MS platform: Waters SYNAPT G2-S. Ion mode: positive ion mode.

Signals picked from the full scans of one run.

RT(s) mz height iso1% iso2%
51 270.170 9.2e3 20 -
51 166.123 4.7e3 14 -
51 240.159 4.4e3 - -
51 168.065 4.4e3 - -
51 342.227 3.1e3 - -
51 208.097 2.5e3 - -
52 153.066 3.9e4 8 -
52 211.119 8.3e3 - -
52 264.120 6.3e3 - -
52 181.122 2.7e3 - -
52 167.106 2.3e3 - -
53 242.139 5.2e3 17 -
54 154.050 1.9e4 - -
54 308.146 2.3e3 - -
55 131.049 6.1e3 - -
56 374.253 7.9e3 21 -
56 103.054 4.4e3 14 -
61 758.219 3.9e3 68 55
61 199.108 3.0e3 - -
61 610.182 2.8e3 - -
62 136.039 1.1e5 - -
62 360.362 2.6e4 - -
62 181.097 5.6e3 - -
62 142.086 2.6e3 - -
63 297.144 3.5e3 22 -
63 685.202 3.1e3 - -
64 684.201 4.3e3 - -
65 137.043 7.3e3 - -
65 298.096 3.4e3 19 -
65 136.061 3.0e3 - -
67 167.093 1.8e4 10 -
67 154.097 6.7e3 - -
67 183.113 5.9e3 12 -
67 140.071 5.6e3 - -
67 184.097 4.9e3 10 -
67 139.098 4.2e3 - -
68 278.136 6.0e3 - -
68 125.071 3.8e3 - -
68 294.110 3.4e3 - -
68 175.048 2.9e3 - -
68 319.126 2.7e3 17 -
69 122.071 2.6e3 - -
71 150.055 7.3e3 - -
71 289.116 2.5e3 - -
73 194.190 3.0e3 16 -
74 301.065 2.5e3 - -
74 317.038 2.5e3 - -
84 235.119 1.3e4 15 -
85 197.128 1.3e4 14 -
85 321.059 3.7e3 22 11
85 284.110 2.4e3 18 -
86 230.092 2.8e3 17 -
86 121.065 2.7e3 - -
86 305.088 2.3e3 26 -
87 327.047 4.1e3 13 10
87 268.094 3.0e3 - -
88 161.107 1.6e4 10 -
88 252.120 1.1e4 18 -
88 311.073 7.5e3 13 -
88 255.065 2.8e3 20 -
89 166.123 5.6e3 - -
89 184.097 5.4e3 - -
89 248.126 2.4e3 - -
90 332.331 5.4e4 - -
90 136.062 1.5e4 12 -
90 130.086 5.8e3 - -
90 151.061 4.4e3 9 -
90 230.138 3.8e3 21 -
90 163.123 2.6e3 13 -
90 514.533 2.5e3 44 -
90 458.471 2.4e3 - -
91 360.362 3.5e4 25 -
91 268.103 1.0e4 11 -
91 155.081 4.8e3 9 -
91 226.143 3.1e3 17 -
91 127.039 2.5e3 - -
91 610.182 2.4e3 - -
92 316.211 9.0e3 - -
93 333.334 1.2e4 13 -
93 144.081 4.2e3 15 -
95 210.185 3.5e3 16 -
95 135.092 2.9e3 - -
99 139.050 2.6e4 - -
99 184.064 7.4e3 - -
99 150.077 2.8e3 - -
102 150.055 2.7e3 - -
105 169.133 3.9e3 13 -
111 177.102 4.3e4 11 1
111 116.107 4.3e3 7 -
115 149.107 9.5e4 8 1
115 222.019 3.9e3 - -
117 142.086 5.1e3 - -
117 104.107 2.5e3 8 -
118 114.066 9.0e4 5 -
120 227.125 4.4e3 - -
121 130.123 1.9e4 9 -
121 112.112 5.0e3 10 -
124 183.113 5.0e3 12 -
124 118.122 3.6e3 - -
125 150.055 3.7e3 14 -
125 121.065 3.1e3 - -
126 112.050 1.0e4 5 -
126 258.108 4.8e3 15 -
127 129.102 3.7e3 - -
127 300.216 3.4e3 - -
128 297.057 3.7e3 12 -
129 166.072 1.0e5 6 1
129 366.154 7.1e3 19 -
129 149.046 7.0e3 - -
129 457.088 6.0e3 23 14
129 126.066 4.1e3 - -
129 259.078 2.8e3 16 20
131 190.050 1.4e4 10 -
131 180.102 6.3e3 14 -
131 130.065 5.9e3 13 -
131 144.044 5.0e3 16 -
131 275.110 4.8e3 21 8
131 441.114 3.9e3 25 -
131 269.075 3.0e3 26 -
131 124.050 2.9e3 - -
131 172.039 2.7e3 17 -
131 170.092 2.5e3 - -
131 152.057 2.4e3 - -
131 130.086 2.3e3 - -
132 243.101 4.7e3 23 11
132 179.118 3.8e3 9 -
132 436.159 3.8e3 31 -
132 139.050 3.0e3 19 -
132 180.088 2.7e3 - -
133 298.201 3.5e3 22 -
134 179.081 3.3e3 - -
134 146.118 2.9e3 - -
134 227.102 2.5e3 17 -
134 383.112 2.5e3 - -
135 137.046 3.1e3 - -
136 174.149 6.2e3 15 -
137 377.145 5.0e3 23 -
137 759.221 2.8e3 - -
139 273.075 2.7e3 - -
141 131.049 4.3e3 14 -
141 685.202 3.0e3 - -
141 103.054 3.0e3 13 -
144 200.128 6.4e3 15 -
146 165.102 2.3e4 11 -
146 130.123 1.2e4 8 -
146 112.112 6.3e3 10 -
146 633.181 2.5e3 - -
148 317.095 4.8e3 17 -
148 475.138 2.6e3 13 -
152 230.139 2.4e3 24 -
154 832.239 2.8e3 76 65
157 684.201 4.7e3 - -
157 758.220 3.6e3 - -
159 138.055 1.3e4 - -
159 279.134 2.7e3 20 -
159 650.208 2.4e3 33 -
160 159.051 6.0e3 - -
161 334.122 4.7e3 - -
161 492.165 2.9e3 21 -
161 297.145 2.6e3 20 -
162 176.078 3.5e3 - -
164 447.091 3.7e3 23 -
165 118.065 8.2e3 12 -
165 105.034 7.8e3 - -
165 180.066 3.8e3 11 -
168 270.170 2.4e3 17 -
170 170.081 4.1e3 14 -
171 150.091 1.0e4 10 -
171 180.102 2.3e3 - -
172 149.107 4.6e3 16 -
174 130.065 9.6e3 11 -
174 177.102 4.7e3 - -
174 271.060 4.4e3 - -
175 226.144 2.7e3 18 -
176 160.133 5.6e3 11 -
180 444.056 3.9e3 - -
182 340.047 3.1e3 - -
184 446.053 4.5e3 - -
184 448.050 2.6e3 - -
185 338.050 3.7e3 - -
185 499.056 3.4e3 23 76
188 124.076 3.0e3 10 -
191 316.212 1.3e4 17 3
191 245.113 4.5e3 15 -
192 297.144 4.9e3 14 -
196 366.154 1.0e4 19 -
197 190.123 2.6e3 14 -
198 116.107 1.7e4 7 -
199 175.123 4.5e3 15 5
199 237.124 3.3e3 15 -
199 137.046 2.6e3 10 -
199 251.139 2.3e3 - -
200 279.134 4.5e3 15 -
200 319.127 4.5e3 17 -
201 263.139 4.6e3 18 -
205 374.253 3.1e3 21 -
206 146.118 2.6e3 - -
207 280.165 4.8e3 20 -
209 243.102 5.2e3 20 -
209 436.160 4.5e3 24 -
209 383.112 3.0e3 29 -
217 180.100 8.2e3 - -
217 304.300 3.2e3 - -
219 158.118 5.2e5 7 1
219 196.073 6.5e3 10 10
219 271.060 5.5e3 21 5
219 447.091 5.5e3 20 -
219 315.228 3.5e3 14 -
224 110.060 4.6e3 - -
225 181.086 3.9e3 13 -
225 237.148 2.7e3 22 -
226 144.081 2.9e3 7 -
228 165.102 2.5e4 11 1
229 257.081 3.8e3 20 -
230 282.119 7.0e3 15 -
231 150.077 8.8e3 7 -
231 132.102 5.9e3 - -
232 206.044 9.3e3 12 -
235 301.212 7.2e3 18 -
238 182.057 1.1e4 10 9
238 166.084 9.1e3 9 -
240 285.075 5.3e3 17 -
242 287.196 1.9e4 14 -
242 461.106 3.1e3 31 -
242 261.180 3.1e3 12 -
244 255.065 4.7e4 14 -
244 431.096 4.4e4 18 3
245 202.118 4.9e3 10 -
246 144.102 9.4e5 6 -
249 220.118 5.6e3 14 -
249 181.061 4.1e3 11 -
249 162.055 3.3e3 16 -
249 171.077 3.1e3 13 -
251 118.086 4.5e4 7 1
251 271.060 3.6e3 15 -
252 257.080 8.6e3 17 -
253 148.133 1.2e4 - -
253 330.059 3.4e3 12 -
253 132.138 2.5e3 - -
254 240.159 7.9e3 - -
255 126.022 3.6e4 4 1
255 108.011 4.8e3 - -
256 104.107 1.7e4 7 -
256 501.064 1.4e4 13 20
256 376.050 1.3e4 9 12
256 251.036 1.2e4 7 9
256 626.078 1.1e4 19 21
256 751.092 1.0e4 36 26
256 688.584 3.1e3 52 -
256 813.599 2.9e3 71 24
256 773.073 2.6e3 14 37
257 195.113 3.6e4 9 -
257 165.102 2.4e3 - -
258 126.091 2.4e4 9 -
258 116.107 4.0e3 - -
260 177.168 5.2e3 - -
260 204.149 4.4e3 - -
260 179.004 2.4e3 - -
261 171.149 2.9e3 - -
262 140.070 2.2e4 8 -
262 209.128 2.5e3 11 -
263 431.096 2.6e3 27 9
264 137.071 3.1e5 6 -
264 255.065 3.3e3 - -
264 274.118 2.3e3 - -
265 332.331 2.9e4 - -
265 304.299 2.9e3 31 -
266 360.361 1.8e4 27 4
267 211.107 5.1e3 - -
267 158.117 4.9e3 - -
267 254.161 2.6e3 - -
268 132.102 3.7e4 6 -
268 333.334 6.5e3 - -
268 114.091 2.6e3 - -
269 346.221 2.5e3 20 -
271 142.123 2.7e4 8 -
272 230.186 4.8e3 16 -
273 109.076 1.5e4 8 -
273 126.103 6.6e3 9 -
276 138.055 3.2e5 5 -
276 229.154 1.6e4 10 -
276 127.039 8.8e3 9 -
276 160.097 4.6e3 - -
277 226.144 3.5e3 14 -
278 176.011 1.4e4 7 6
278 132.021 6.9e3 - -
278 182.058 2.9e3 - -
278 226.155 2.6e3 - -
279 444.161 7.6e3 19 9
279 378.982 5.8e3 10 14
280 201.933 7.7e3 3 21
280 225.970 3.4e3 10 17
281 122.071 1.2e4 7 -
281 144.048 1.0e4 8 5
281 482.117 8.6e3 24 16
281 265.111 4.4e3 16 67
281 176.875 3.3e3 - -
293 528.846 3.6e5 8 41
293 626.823 3.2e5 9 48
293 332.894 2.8e5 4 24
293 234.917 1.9e5 3 17
293 136.940 1.8e5 2 11
293 430.870 9.5e4 6 32
293 822.777 6.3e4 13 64
293 724.800 3.8e4 12 53
293 630.820 2.6e4 10 12
293 532.843 1.9e4 10 8
293 826.774 1.0e4 15 15
293 336.890 5.7e3 7 6
293 728.797 5.1e3 12 14
293 434.867 3.6e3 - -
296 691.816 1.2e4 17 55
296 593.839 6.3e3 6 53
296 495.863 4.3e3 12 43
297 299.910 6.9e3 8 26
297 397.887 4.3e3 - -
297 176.875 4.0e3 - -
299 201.934 2.0e4 4 16
301 198.052 7.8e3 8 9
301 361.365 3.4e3 12 -
301 160.097 2.6e3 13 -
302 364.903 9.2e3 - -
302 267.110 2.6e3 15 -
302 304.299 2.5e3 30 -
304 332.331 2.0e4 25 -
304 360.362 1.3e4 - -
304 257.081 6.1e3 - -
304 471.067 4.3e3 28 16
305 366.901 2.7e3 - -
306 204.123 1.0e4 12 -
306 229.154 3.0e3 13 -
307 174.124 3.6e4 8 1
308 126.022 9.9e3 3 -
308 230.125 8.1e3 - -
308 188.103 3.6e3 - -
313 458.177 3.3e3 21 -
313 240.159 2.5e3 - -
315 185.960 2.3e3 - -
317 284.972 7.0e3 - -
317 233.051 5.8e3 7 -
317 202.969 3.9e3 - -
318 530.980 5.8e3 13 11
318 448.977 4.9e3 10 11
318 694.986 3.4e3 19 12
318 612.983 3.1e3 - -
318 776.989 3.1e3 25 16
321 843.520 3.5e3 11 -
322 268.998 2.4e5 5 1
322 515.006 2.3e5 9 2
322 186.995 2.1e5 3 1
322 433.004 1.7e5 7 2
322 104.992 1.5e5 1 -
322 843.019 1.3e5 15 4
322 679.012 1.1e5 13 3
322 761.015 1.0e5 15 3
322 597.009 9.2e4 10 3
322 351.001 1.9e4 9 -
322 174.050 1.0e4 6 -
322 338.056 8.0e3 - -
322 584.063 6.1e3 17 -
322 802.016 5.2e3 19 -
322 666.068 3.2e3 25 -
322 502.061 3.1e3 - -
322 748.070 3.0e3 - -
322 830.072 3.0e3 21 -
325 580.000 8.5e4 9 5
325 333.992 6.9e4 5 4
325 169.986 6.7e4 - -
325 497.997 3.6e4 - -
325 826.009 3.4e4 17 8
325 662.003 3.0e4 13 7
325 744.006 2.8e4 16 9
325 251.989 2.6e4 6 3
325 644.993 2.1e4 - -
325 415.995 1.2e4 10 -
325 316.983 9.3e3 - -
325 726.997 7.3e3 - -
325 480.988 6.1e3 - -
325 834.513 4.0e3 17 -
325 171.982 2.4e3 - -
326 321.115 2.8e3 - -
327 428.189 1.0e4 21 -
327 450.171 8.6e3 20 -
327 784.978 3.0e3 - -
328 702.973 2.9e3 21 -
328 128.954 2.7e3 - -
328 292.959 2.4e3 - -
328 620.971 2.3e3 15 -
329 277.089 7.7e3 12 -
329 233.051 5.0e3 6 -
337 204.134 7.1e3 10 -
339 255.134 3.5e3 16 -
341 127.039 1.5e4 7 -
341 325.053 9.0e3 16 -
341 363.009 5.1e3 13 13
341 347.035 5.1e3 11 -
341 149.021 3.1e3 - -
341 303.071 3.0e3 16 -
343 123.055 3.7e3 9 -
344 311.160 8.6e3 17 -
